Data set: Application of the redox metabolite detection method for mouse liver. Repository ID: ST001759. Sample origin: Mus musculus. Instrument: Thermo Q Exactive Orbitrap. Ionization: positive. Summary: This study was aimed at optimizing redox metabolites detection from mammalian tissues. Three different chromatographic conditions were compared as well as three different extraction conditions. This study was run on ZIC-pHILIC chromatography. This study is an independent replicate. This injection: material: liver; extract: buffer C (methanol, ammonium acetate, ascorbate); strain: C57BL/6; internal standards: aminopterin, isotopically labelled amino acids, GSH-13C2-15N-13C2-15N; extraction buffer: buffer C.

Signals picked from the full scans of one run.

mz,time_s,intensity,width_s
118.079,527,3.0e5,15
401.214,527,2.8e5,19
90.055,529,4.4e6,6
306.154,529,1.7e6,13
156.083,529,4.4e5,9
276.191,529,3.5e5,12
133.074,529,2.9e5,7
252.078,530,7.9e5,10
180.087,533,1.1e6,36
387.070,533,9.2e5,9
344.146,533,9.0e5,12
280.092,533,7.4e5,16
210.089,533,7.3e5,15
132.066,535,5.0e6,13
136.061,535,1.3e6,6
768.122,535,1.2e6,15
162.076,535,9.3e5,31
199.021,535,6.5e5,9
350.180,535,3.3e5,15
398.033,536,6.6e5,28
248.095,536,4.4e5,15
144.066,536,4.3e5,28
446.159,536,3.2e5,16
132.077,538,5.9e7,16
90.055,538,9.9e6,9
523.048,538,6.2e5,28
125.000,538,4.0e5,7
128.018,539,2.6e6,7
773.076,539,9.2e5,25
133.074,539,6.3e5,13
370.052,539,4.6e5,21
114.066,539,4.4e5,19
127.032,539,3.3e5,13
98.984,539,2.7e5,16
258.110,541,1.6e8,15
230.096,541,3.0e7,16
74.096,541,5.4e6,6
186.106,541,2.1e6,16
426.047,541,1.1e6,15
104.107,541,8.1e5,15
259.107,541,5.2e5,13
184.073,541,4.3e5,16
559.158,541,3.7e5,15
231.093,541,3.0e5,13
348.070,542,1.5e8,15
90.055,542,9.9e6,7
135.102,542,1.1e6,221
233.113,542,9.6e5,16
198.097,542,3.5e5,38
136.062,543,3.5e6,13
177.039,543,7.0e5,19
695.133,543,5.4e5,12
97.029,543,4.8e5,15
382.115,543,2.9e5,22
74.096,545,5.6e6,4
129.066,545,1.7e6,16
170.058,545,1.2e6,15
108.011,545,7.7e5,18
598.099,545,5.5e5,15
723.114,545,5.2e5,16
126.022,546,9.1e7,12
147.076,546,7.5e7,7
501.066,546,1.6e6,16
148.004,546,8.9e5,31
167.048,546,6.9e5,18
751.094,546,5.4e5,16
127.019,546,4.0e5,15
348.041,546,3.0e5,13
146.092,548,4.0e6,6
376.051,548,8.5e5,16
127.021,548,7.0e5,19
143.048,548,5.3e5,19
876.108,548,2.8e5,13
251.036,549,5.5e6,18
114.091,549,1.0e6,77
74.096,551,5.7e6,10
626.080,551,1.1e6,16
171.076,551,9.0e5,18
126.017,551,6.6e5,18
110.027,551,6.0e5,18
126.018,551,5.3e5,13
628.075,551,2.7e5,13
147.076,552,9.4e7,6
130.050,552,7.9e7,12
131.053,552,4.1e6,19
101.071,552,1.0e6,19
84.044,554,3.5e6,16
126.029,554,3.3e5,13
156.077,555,2.4e6,10
148.073,555,7.6e5,18
147.072,555,6.8e5,15
130.055,555,4.8e5,18
126.028,555,3.5e5,19
345.078,555,3.4e5,13
664.116,557,1.6e7,13
332.561,557,2.4e6,13
130.045,557,6.3e5,15
542.069,557,6.1e5,13
73.790,557,5.4e5,13
73.789,557,3.5e5,13
146.093,558,1.2e7,15
123.055,558,2.2e6,16
133.061,558,4.9e5,13
789.130,558,3.2e5,12
914.145,558,2.7e5,12
251.069,560,1.2e6,16
190.071,561,2.6e6,13
189.123,561,1.4e6,16
169.058,561,5.6e5,12
172.060,561,5.3e5,15
686.098,561,3.1e5,10
261.144,563,8.5e6,13
212.053,563,3.1e5,12
156.077,566,2.5e6,7
104.071,566,5.4e5,43
118.086,567,4.6e6,6
90.055,567,1.1e6,6
162.112,567,9.3e5,6
204.123,567,9.3e5,6
326.108,567,2.7e5,15
308.091,572,1.5e8,15
615.174,572,2.9e6,13
637.157,572,1.2e6,15
123.055,572,1.0e6,15
288.074,572,7.1e5,19
245.059,572,2.9e5,12
118.086,573,1.6e7,6
258.110,573,5.6e6,6
74.097,573,5.0e6,7
132.077,573,4.6e6,6
126.022,573,3.7e6,6
162.113,573,3.0e6,6
204.123,573,2.4e6,6
179.048,573,1.9e6,15
90.055,573,1.4e6,6
114.091,573,9.4e5,12
233.059,573,7.8e5,15
116.071,573,6.2e5,6
76.022,573,5.6e5,13
144.102,573,3.9e5,6
138.055,573,2.9e5,7
309.129,573,2.7e5,9
194.058,575,1.9e6,13
659.139,575,4.3e5,15
330.073,576,1.1e7,21
168.044,576,3.4e5,18
346.047,578,1.3e6,22
90.055,578,6.3e5,9
118.086,579,9.0e6,6
74.096,579,6.3e6,12
258.110,579,4.6e6,9
156.077,579,2.7e6,16
162.112,579,2.3e6,6
204.123,579,1.9e6,6
104.071,579,1.8e6,12
309.129,579,4.0e5,10
352.054,579,3.7e5,21
116.071,579,3.5e5,7
137.046,579,3.5e5,16
86.060,579,2.9e5,16
87.044,579,2.7e5,16
144.102,579,2.7e5,6
152.049,581,1.1e6,13
114.091,581,9.0e5,94
102.055,581,6.0e5,12
76.039,581,5.5e5,15
148.060,582,2.1e7,12
106.050,582,5.3e5,15
470.144,582,3.1e5,15
222.079,584,1.1e6,12
249.108,584,4.2e5,18
425.044,584,3.8e5,15
74.097,585,5.5e6,6
216.063,585,1.7e6,15
118.061,585,7.4e5,16
238.045,585,4.4e5,12
513.139,585,2.7e5,10
399.144,588,8.1e6,13
206.055,588,1.6e6,13
582.061,588,3.8e5,15
367.139,590,3.8e6,9
262.050,590,3.7e6,15
184.066,590,1.3e6,15
184.064,590,9.5e5,9
184.061,590,3.6e5,12
560.079,591,3.3e6,13
125.000,591,4.9e5,13
144.066,591,2.7e5,33
184.073,593,1.4e8,15
378.069,593,1.2e6,12
185.071,593,5.6e5,15
298.097,593,2.9e5,22
162.076,594,7.8e5,21
134.045,594,6.7e5,15
176.103,596,1.4e6,21
159.076,596,1.2e6,19
184.083,596,6.4e5,19
173.021,597,1.1e7,13
195.003,597,3.0e6,13
98.984,597,2.7e6,13
333.140,597,2.0e6,13
345.034,597,1.4e6,10
367.016,597,5.7e5,12
140.011,597,4.1e5,15
544.458,597,3.6e5,116
388.998,597,3.3e5,16
306.129,599,6.6e5,13
218.079,599,4.6e5,13
250.999,599,3.9e5,17
164.074,600,5.7e5,21
218.150,600,5.0e5,16
118.086,602,1.5e7,8
428.037,602,5.9e6,15
258.110,602,5.2e6,8
130.050,602,3.8e6,8
204.123,602,3.0e6,8
162.112,602,2.9e6,8
212.095,602,2.8e6,67
147.076,602,2.7e6,8
132.077,602,2.1e6,8
126.022,602,1.2e6,8
342.139,602,1.0e6,8
309.129,602,7.0e5,8
230.096,602,6.6e5,8
138.055,602,5.5e5,19
137.046,602,5.4e5,8
116.071,602,5.3e5,8
497.057,602,5.1e5,12
144.102,602,4.9e5,8
450.019,602,4.3e5,19
146.092,602,3.5e5,8
310.113,602,3.3e5,13
519.039,602,2.9e5,12
74.096,607,4.4e6,15
325.043,607,3.9e6,13
347.025,607,6.0e5,15
212.043,607,3.3e5,13
249.063,607,2.9e5,17
245.113,607,2.9e5,13
205.082,609,5.0e6,13
166.071,609,2.3e6,21
608.089,609,2.0e6,15
204.087,609,1.2e6,15
489.115,611,3.1e6,15
630.071,611,5.6e5,18
176.067,613,1.1e6,15
357.122,615,4.0e5,22
175.083,618,1.2e6,15
74.097,624,3.6e6,7
349.054,624,1.7e6,13
364.121,624,8.5e5,13
137.046,624,8.1e5,18
371.036,624,5.6e5,13
74.097,628,3.2e6,42
277.139,628,9.3e5,15
164.008,633,2.7e5,15
142.027,635,7.1e5,15
324.059,637,4.1e5,26
142.948,637,3.5e5,22
379.084,639,5.8e5,18
374.129,639,5.1e5,15
283.019,642,7.5e5,22
335.073,642,3.4e5,13
243.026,648,5.1e5,22
118.086,650,7.5e6,9
204.123,650,3.0e6,9
258.110,650,2.7e6,9
162.113,650,2.1e6,9
219.005,650,1.2e6,15
147.077,650,1.1e6,9
130.050,650,1.0e6,9
313.029,650,7.8e5,15
132.077,650,6.8e5,9
273.037,650,5.7e5,15
144.102,650,4.0e5,9
137.046,650,3.8e5,9
230.096,650,3.6e5,9
126.022,650,2.9e5,9
237.016,653,6.2e5,15
447.068,653,4.9e5,13
508.003,657,5.1e5,20
405.009,659,1.9e6,18
422.036,659,9.3e5,18
584.089,659,9.1e5,13
589.045,659,5.6e5,15
309.129,664,6.9e5,9
305.134,664,4.1e5,9
132.077,664,2.9e5,9
364.065,670,4.2e6,18
386.047,670,8.8e5,13
152.057,670,4.1e5,18
342.139,672,2.9e6,9
118.086,672,2.7e6,9
309.129,672,1.4e6,9
258.110,672,1.1e6,9
162.113,672,9.1e5,9
162.076,672,7.8e5,15
305.134,672,7.5e5,9
204.123,672,6.1e5,9
291.130,672,3.2e5,15
252.108,672,3.1e5,7
323.145,672,2.9e5,7
208.118,672,2.7e5,9
104.107,674,1.4e7,15
744.083,674,1.1e6,12
283.019,677,1.4e6,15
225.016,677,7.0e5,15
127.039,677,7.0e5,15
261.037,677,4.8e5,13
243.026,677,4.7e5,13
207.005,677,3.8e5,13
278.063,677,2.9e5,15
123.055,679,1.0e6,146
105.110,679,1.0e6,22
427.095,679,8.6e5,13
655.170,683,3.4e5,15
104.107,688,1.0e7,13
342.139,701,1.3e6,9
118.086,701,8.4e5,28
309.129,701,4.5e5,26
162.113,701,2.7e5,28
657.124,705,2.8e5,22
635.141,707,3.1e6,18
651.108,707,3.3e5,18
613.159,710,2.5e7,13
307.083,710,3.6e6,13
74.096,710,2.8e6,26
184.073,710,1.1e6,22
669.079,710,5.0e5,18
265.111,710,3.9e5,39
258.110,710,3.3e5,26
242.642,710,3.0e5,20
484.117,710,3.0e5,13
114.091,712,7.1e5,460
308.091,712,7.0e5,20
711.126,712,3.2e5,13
203.150,723,8.3e5,24
128.954,738,4.7e5,24
118.086,749,3.5e5,81
298.187,756,7.3e5,24
189.160,769,1.8e6,20
128.954,769,5.5e5,33
116.071,773,1.4e6,22
133.097,773,1.1e6,22
115.087,773,4.6e5,22
191.139,780,2.8e5,24
128.954,791,6.9e5,22
161.129,804,7.1e5,22
128.954,812,6.8e5,79
130.086,841,1.9e6,10
191.077,847,3.5e5,22
147.113,848,4.4e6,21
130.086,848,2.5e6,14
246.181,855,3.3e6,21
137.071,877,7.2e5,36
128.954,882,6.9e5,11
128.954,906,6.8e5,24
128.954,922,6.7e5,18
128.954,936,6.8e5,24
118.086,937,6.8e5,8
128.954,960,6.5e5,6
128.954,965,6.6e5,14
118.086,978,4.6e5,8
128.954,1020,6.1e5,17
128.954,1042,5.9e5,23
74.096,1052,2.0e6,23
139.123,1058,3.2e5,91
74.097,1067,2.1e6,27
74.097,1084,2.0e6,11
139.123,1088,3.5e5,51
128.954,1094,6.6e5,14
74.097,1131,2.0e6,41
128.954,1134,1.1e6,39
139.123,1146,3.7e5,33
202.922,1152,2.7e5,83
128.954,1158,4.4e6,14
139.123,1165,3.7e5,27
118.086,1167,3.6e5,15
128.954,1168,6.3e6,8
114.091,1170,6.8e5,15
446.846,1177,5.8e5,39
552.811,1182,4.3e5,38
486.839,1183,3.7e5,42
128.954,1185,7.5e6,18
340.882,1185,8.3e5,42
168.946,1185,8.1e5,44
380.874,1185,6.6e5,42
234.918,1186,1.7e6,45
274.910,1186,1.5e6,44
139.123,1198,3.9e5,53
290.884,1201,4.1e5,11
144.928,1203,1.9e6,15
250.892,1203,4.6e5,12
306.858,1204,2.8e5,11
266.865,1206,3.5e5,14
282.839,1209,3.9e5,17
160.901,1212,1.9e6,50
94.930,1214,4.6e5,9
298.813,1221,4.9e5,48
94.930,1224,7.7e5,11
94.930,1236,8.6e5,21
178.873,1236,8.3e5,41
314.787,1236,5.0e5,35
176.875,1238,4.0e6,39
139.123,1250,4.4e5,24
160.901,1254,1.4e6,6
